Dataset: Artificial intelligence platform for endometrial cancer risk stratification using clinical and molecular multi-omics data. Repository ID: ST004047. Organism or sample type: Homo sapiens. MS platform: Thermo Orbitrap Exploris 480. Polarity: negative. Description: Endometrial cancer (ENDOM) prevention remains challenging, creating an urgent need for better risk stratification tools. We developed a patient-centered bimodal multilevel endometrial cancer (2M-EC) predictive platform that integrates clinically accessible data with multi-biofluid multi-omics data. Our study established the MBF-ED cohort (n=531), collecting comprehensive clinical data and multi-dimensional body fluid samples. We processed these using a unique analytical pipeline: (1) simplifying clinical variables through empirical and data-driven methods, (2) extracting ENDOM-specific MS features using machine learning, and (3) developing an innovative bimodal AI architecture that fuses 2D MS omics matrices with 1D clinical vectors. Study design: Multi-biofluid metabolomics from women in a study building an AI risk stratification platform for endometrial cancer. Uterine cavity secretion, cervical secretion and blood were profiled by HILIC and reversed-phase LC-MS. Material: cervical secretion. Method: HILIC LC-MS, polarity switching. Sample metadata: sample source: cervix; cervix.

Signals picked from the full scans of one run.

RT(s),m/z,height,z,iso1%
133,117.056,1.3e7,1,5
134,94.981,2.9e6,-,-
134,92.928,2.9e6,-,-
135,134.895,3.4e6,-,-
137,181.000,6.7e6,1,7
137,374.239,3.4e6,1,28
138,124.991,1.2e7,-,-
138,373.055,9.7e6,1,13
138,110.899,3.1e6,-,-
138,419.259,2.3e6,1,23
139,300.039,7.9e7,1,9
139,92.928,2.1e7,-,-
139,94.925,1.5e7,-,-
139,96.922,2.6e6,-,-
141,94.925,1.6e7,-,-
141,134.895,1.1e7,-,-
142,108.902,5.5e6,-,-
142,110.899,3.7e6,-,-
142,96.922,2.7e6,-,-
145,281.089,2.6e6,-,-
149,92.928,1.8e7,-,-
155,122.976,4.1e6,-,-
155,134.895,7.8e6,-,-
155,750.544,3.6e6,1,44
155,748.528,2.2e6,1,52
156,746.514,2.3e6,1,46
159,722.513,4.3e6,-,-
159,844.563,2.6e6,1,49
161,817.535,2.7e6,-,-
161,89.024,3.2e6,-,-
163,816.532,5.4e6,-,-
163,766.541,4.7e6,1,58
164,820.563,8.7e6,1,44
164,818.547,7.2e6,1,53
164,770.570,5.7e6,1,49
164,768.556,5.3e6,1,49
164,89.024,3.7e6,-,-
164,106.981,3.3e6,-,-
164,804.568,2.6e6,1,49
164,754.576,2.2e6,1,42
166,94.925,1.1e7,-,-
166,119.976,3.1e6,-,-
167,152.002,5.7e8,1,3
167,166.018,1.1e8,1,4
167,792.531,2.2e7,1,47
167,794.545,1.6e7,1,45
167,106.981,8.2e6,-,-
167,728.560,4.2e6,1,56
167,778.551,4.1e6,1,43
167,153.002,3.4e6,-,-
167,108.902,2.9e6,-,-
167,726.544,2.7e6,-,-
167,110.899,2.4e6,-,-
167,730.575,2.4e6,1,40
167,780.565,2.3e6,1,57
167,742.539,2.1e7,1,48
167,134.895,1.4e7,-,-
167,744.554,1.3e7,1,45
167,196.029,1.2e7,1,5
167,79.957,1.1e7,-,-
167,136.892,4.7e6,-,-
167,209.961,4.3e6,-,-
167,178.018,4.1e6,-,-
167,700.529,3.9e6,1,40
167,326.994,3.0e6,-,-
167,698.513,3.0e6,1,40
167,80.965,2.6e6,-,-
167,740.524,2.6e6,1,51
168,279.039,5.1e7,1,9
168,119.976,4.9e6,-,-
168,111.020,2.5e6,-,-
169,243.062,2.2e7,1,10
169,122.976,7.4e6,-,-
169,195.008,2.7e6,-,-
169,816.577,3.4e6,1,50
169,716.524,3.1e6,1,49
170,687.545,2.8e6,1,40
171,327.182,4.2e6,1,21
171,137.987,3.0e6,-,-
173,92.928,1.4e7,-,-
173,343.995,2.9e6,-,-
173,220.003,8.4e6,1,5
173,92.025,2.4e6,-,-
174,94.925,8.5e6,-,-
174,568.408,3.5e6,1,31
175,135.031,8.3e7,-,-
175,92.025,2.7e6,-,-
177,192.990,3.6e6,-,-
177,293.052,2.5e6,1,12
177,122.976,4.8e6,-,-
177,136.035,4.4e6,-,-
177,236.093,2.9e6,-,-
179,302.066,2.9e7,1,10
179,112.052,3.9e7,1,4
179,134.047,2.7e7,-,-
179,116.929,8.8e6,-,-
179,266.090,7.2e6,1,12
180,192.067,2.5e6,1,13
181,326.111,5.1e6,1,13
182,122.976,4.5e6,-,-
185,141.017,1.3e7,-,-
185,117.056,3.9e6,1,6
185,202.109,4.0e6,1,10
185,283.264,2.6e6,-,-
187,89.024,8.3e6,-,-
191,251.079,2.3e6,1,11
193,103.040,3.2e7,-,-
193,157.037,5.8e6,1,4
195,141.017,1.6e7,-,-
195,181.051,6.8e6,1,9
195,528.274,2.9e6,1,28
196,181.029,1.3e7,1,4
196,506.290,2.9e6,1,26
198,141.017,1.5e7,-,-
200,687.545,5.8e6,1,39
200,761.582,4.8e6,1,43
200,243.172,2.2e6,1,15
201,98.025,1.4e7,1,5
201,255.233,8.5e6,1,18
201,279.233,4.4e6,-,-
202,860.611,3.6e6,1,53
203,208.065,1.6e7,1,8
203,139.985,7.4e6,-,-
204,885.550,2.0e7,1,53
204,883.534,2.3e6,1,48
205,89.024,7.5e6,-,-
205,182.013,2.5e6,1,12
205,103.040,5.6e6,-,-
207,80.965,7.2e6,-,-
208,687.545,8.2e6,1,45
208,761.582,7.5e6,1,45
208,464.315,5.0e6,1,27
209,101.024,2.4e6,-,-
210,860.611,7.7e6,1,50
211,885.550,3.3e7,1,53
211,190.055,4.2e6,1,8
211,834.526,3.0e6,1,84
212,436.284,5.6e6,1,27
212,857.518,4.3e6,1,58
212,883.534,3.6e6,1,50
213,115.040,2.5e6,1,7
214,464.315,8.0e6,-,-
214,859.533,3.6e6,1,48
215,223.082,4.9e6,1,10
215,163.061,3.4e6,1,8
215,462.299,3.0e6,1,27
216,861.550,6.6e6,1,50
216,788.545,6.0e6,1,44
216,229.156,4.2e6,1,12
216,786.529,2.9e6,1,44
217,298.070,1.1e7,1,11
217,244.083,8.7e6,1,10
217,325.089,6.9e6,1,11
217,833.519,3.0e6,-,-
217,262.093,2.7e6,1,11
217,436.284,9.6e6,1,22
219,582.378,2.6e6,1,34
219,580.362,3.4e6,1,35
219,508.341,2.5e6,1,28
220,506.326,3.5e6,1,27
221,504.310,2.3e6,1,29
221,554.347,6.9e6,1,30
223,151.026,2.4e7,1,5
223,480.310,1.3e7,1,26
225,89.024,6.2e6,-,-
225,478.294,5.8e6,1,25
233,89.024,1.5e8,1,0
233,267.074,7.6e6,1,12
235,293.034,4.4e6,1,10
236,89.024,6.2e8,1,3
236,186.114,5.5e6,1,11
236,217.012,2.9e6,1,9
237,221.012,2.8e7,1,4
237,201.038,1.7e7,1,7
237,87.009,3.1e6,-,-
238,187.042,1.1e7,1,8
238,186.046,2.5e6,-,-
241,241.120,2.9e6,1,14
242,98.025,4.6e6,-,-
245,98.025,4.4e6,-,-
248,89.024,5.4e7,1,3
249,189.041,6.3e6,1,7
251,385.093,3.1e6,1,26
255,141.017,6.3e6,-,-
257,98.025,3.5e6,-,-
257,243.062,2.3e6,1,10
259,89.024,2.8e7,1,0
259,151.061,2.3e6,1,6
259,522.284,5.4e6,1,25
259,98.025,3.4e6,-,-
264,599.320,3.9e6,1,30
265,98.025,2.8e6,-,-
277,164.072,1.0e7,1,10
282,89.024,1.8e7,-,-
285,130.087,1.7e7,1,6
289,89.024,1.7e7,-,-
289,103.040,3.4e6,1,5
291,139.026,5.5e6,1,4
292,182.032,1.8e7,1,6
297,89.024,1.7e7,-,-
301,141.017,8.1e6,1,5
306,89.024,1.6e7,-,-
310,882.869,1.2e7,1,23
310,855.850,4.9e6,1,24
310,819.873,4.5e6,1,21
311,948.916,3.5e6,1,32
311,944.887,5.1e7,1,27
311,104.989,2.3e6,-,-
312,146.046,3.5e6,1,8
313,286.978,2.4e6,-,-
313,271.004,1.0e7,-,-
313,249.022,2.3e6,-,-
314,128.035,3.1e7,-,-
316,124.007,1.4e8,1,0
316,79.957,7.7e6,-,-
317,125.011,3.4e6,-,-
317,105.019,3.0e6,1,5
318,242.034,4.4e6,1,7
320,464.108,2.4e6,1,19
322,116.072,6.9e6,1,6
324,79.957,2.2e6,-,-
329,89.024,1.3e7,-,-
333,114.056,5.1e6,-,-
339,135.030,9.8e6,1,4
340,134.895,3.7e6,-,-
343,264.041,2.4e6,1,7
346,134.895,3.2e6,-,-
354,116.929,3.6e6,-,-
355,245.043,4.2e6,1,7
357,89.024,1.1e7,-,-
357,121.030,2.2e6,1,9
358,165.019,7.0e6,1,8
362,89.024,1.1e7,-,-
362,156.991,8.3e6,-,-
368,88.040,7.4e6,1,4
369,89.024,1.0e7,-,-
370,118.051,4.7e6,1,5
377,89.024,1.1e7,-,-
382,315.042,7.2e6,1,11
382,195.051,2.4e6,1,8
386,327.182,2.5e6,1,20
387,117.019,2.2e7,1,4
387,73.030,4.6e6,1,3
390,89.024,1.1e7,-,-
390,147.030,2.3e6,1,6
392,174.041,3.5e6,1,8
393,145.062,1.2e7,1,6
396,134.895,2.3e6,-,-
398,154.062,3.1e6,1,6
400,133.014,3.5e6,1,5
401,146.046,9.2e6,1,6
403,168.028,4.8e6,1,6
404,250.031,3.3e6,1,10
407,116.929,7.6e6,-,-
409,427.019,2.2e6,1,12
410,282.029,3.2e6,1,12
410,328.984,2.6e6,1,10
412,410.988,3.6e6,-,-
412,172.958,3.5e6,-,-
412,574.994,3.4e6,1,16
412,492.991,2.8e6,-,-
412,345.016,2.5e6,-,-
412,141.017,1.9e8,1,5
412,305.023,2.1e7,1,10
412,387.026,2.1e7,1,12
412,469.029,9.8e6,1,14
412,223.020,9.6e6,1,6
412,179.056,8.4e6,1,8
412,551.033,4.5e6,1,15
412,656.997,3.7e6,-,-
412,739.000,2.9e6,1,19
412,633.036,2.5e6,1,23
414,181.010,2.2e6,1,6
414,99.006,4.0e6,1,3
415,246.981,2.2e6,-,-
421,89.024,1.2e7,-,-
421,200.945,1.0e7,1,2
421,282.948,6.7e6,1,4
421,364.951,3.1e6,1,7
422,96.960,2.5e7,-,-
422,118.942,2.9e6,-,-
442,291.084,8.4e6,1,10
460,89.024,1.1e7,-,-
474,89.024,1.1e7,-,-
476,545.270,2.6e6,1,27
491,141.017,1.3e7,-,-
491,89.024,1.2e7,-,-
502,141.017,5.1e6,-,-
506,89.024,1.3e7,-,-
513,141.017,3.8e6,-,-
520,89.025,1.4e7,-,-
526,327.182,2.8e6,1,20
526,89.024,1.4e7,-,-
528,89.025,1.2e7,-,-
530,343.995,8.4e6,1,12
543,89.025,1.8e7,-,-
549,89.025,1.7e7,1,4
555,89.024,1.8e7,-,-
555,103.040,2.3e6,-,-
559,141.017,2.9e6,-,-
559,89.024,1.8e7,-,-
575,89.024,1.8e7,-,-
577,141.017,2.9e6,-,-
581,103.040,2.3e6,-,-
585,166.984,2.5e6,1,2
586,141.017,2.9e6,-,-
588,89.024,1.6e7,-,-
591,194.906,8.1e6,-,-
597,154.948,2.7e6,-,-
598,172.958,5.6e6,-,-
599,89.025,1.3e7,-,-
630,89.025,5.0e6,-,-
653,89.025,7.4e6,-,-
656,343.995,3.7e6,-,-
662,76.970,8.1e6,-,-
663,100.934,2.7e6,-,-
671,76.970,9.4e6,-,-
672,100.934,2.9e6,-,-
672,76.970,1.0e7,-,-
681,100.934,2.9e6,-,-
687,100.934,3.3e6,-,-
